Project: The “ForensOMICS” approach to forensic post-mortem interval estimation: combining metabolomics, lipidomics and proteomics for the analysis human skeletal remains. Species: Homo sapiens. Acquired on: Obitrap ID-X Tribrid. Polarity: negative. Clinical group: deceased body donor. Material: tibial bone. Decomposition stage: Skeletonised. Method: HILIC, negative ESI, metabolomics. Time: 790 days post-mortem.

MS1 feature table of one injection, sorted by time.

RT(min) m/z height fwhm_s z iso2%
2.88 678.479 3.0e4 7 - -
2.89 683.153 5.8e4 8 1 -
2.89 437.311 5.3e4 8 1 -
2.89 519.389 4.6e4 10 - -
2.89 534.282 4.4e4 10 1 -
2.89 546.310 4.4e4 9 - -
2.89 693.535 4.1e4 9 - -
2.89 557.382 4.0e4 6 - -
2.89 819.129 3.8e4 5 - -
2.89 629.419 3.7e4 5 - -
2.89 584.401 3.4e4 7 - -
2.89 497.295 2.9e4 5 - -
2.89 620.407 2.6e4 7 - -
2.89 501.145 2.6e4 16 - -
2.89 719.367 2.5e4 7 - -
2.89 594.793 2.3e4 19 - -
2.89 379.295 2.3e4 12 - -
2.89 429.177 2.2e4 5 - -
2.90 1104.969 6.6e4 5 - -
2.90 642.376 6.2e4 12 1 58
2.90 561.302 6.1e4 11 - -
2.90 751.140 4.9e4 8 - -
2.90 508.373 4.6e4 7 - -
2.90 449.159 4.4e4 7 1 -
2.90 393.285 3.5e4 7 - -
2.90 1046.002 3.0e4 3 - -
2.90 412.271 2.8e4 9 - -
2.90 1106.967 2.6e4 4 - -
2.91 356.305 7.5e4 6 - -
2.91 633.340 7.1e4 17 - -
2.91 605.403 7.0e4 6 1 -
2.91 438.287 6.7e4 13 - -
2.91 379.177 6.4e4 7 1 -
2.91 688.389 6.1e4 15 - -
2.91 491.340 4.7e4 3 - -
2.91 419.301 3.9e4 6 - -
2.91 585.484 3.6e4 8 - -
2.91 464.834 3.4e4 15 - -
2.91 417.222 3.1e4 6 - -
2.91 747.527 2.8e4 7 - -
2.91 600.810 2.6e4 17 - -
2.91 581.387 2.2e4 7 - -
2.91 470.128 2.1e4 8 - -
2.92 590.279 7.1e4 8 1 -
2.92 606.438 4.7e4 4 - -
2.92 647.428 3.5e4 7 - -
2.92 601.376 3.1e4 14 - -
2.92 612.298 3.0e4 12 - -
2.92 685.423 2.9e4 4 - -
2.92 757.158 2.8e4 7 - -
2.92 441.160 2.5e4 14 - -
2.92 366.279 2.4e4 5 - -
2.92 727.439 2.2e4 5 - -
2.93 567.086 4.9e4 5 1 32
2.93 676.390 4.6e4 10 - -
2.93 362.263 4.6e4 5 - -
2.93 366.225 2.8e4 9 - -
2.93 689.170 2.4e4 7 - -
2.93 498.968 2.2e4 9 - -
2.94 615.166 5.0e4 9 1 -
2.94 387.285 4.1e4 5 - -
2.94 581.425 2.6e4 8 - -
2.94 663.517 2.4e4 8 - -
2.94 571.397 2.4e4 6 - -
2.94 598.417 2.4e4 5 - -
2.94 495.299 2.2e4 3 - -
2.94 402.311 2.1e4 6 - -
2.95 496.373 5.6e4 5 1 -
2.95 479.318 5.0e4 6 - -
2.95 383.177 4.9e4 6 - -
2.95 649.371 4.8e4 15 - -
2.95 541.372 4.4e4 5 1 -
2.95 835.165 4.1e4 6 - -
2.95 513.363 3.8e4 4 - -
2.95 883.170 2.7e4 6 - -
2.95 411.205 2.7e4 8 - -
2.95 385.305 2.6e4 5 - -
2.95 358.149 2.5e4 15 - -
2.95 458.816 2.2e4 8 - -
2.95 583.397 2.1e4 5 - -
2.96 486.345 4.7e4 4 - -
2.96 625.260 3.8e4 17 - -
2.96 836.166 3.6e4 5 - -
2.96 579.459 3.3e4 9 - -
2.96 683.311 3.2e4 2 - -
2.96 837.164 3.2e4 4 - -
2.96 366.086 2.9e4 18 - -
2.96 701.162 2.6e4 4 - -
2.96 825.436 2.2e4 2 - -
2.97 1114.012 3.7e4 4 - -
2.97 387.201 3.5e4 5 - -
2.97 882.172 2.5e4 8 - -
2.97 457.330 2.4e4 2 - -
2.99 387.095 4.3e4 6 - -
2.99 448.848 2.8e4 13 - -
3.00 645.128 8.5e4 6 - -
3.00 647.126 7.1e4 6 1 27
3.00 646.129 5.8e4 5 - -
3.00 645.413 3.6e4 6 - -
3.00 627.053 2.3e4 5 1 -
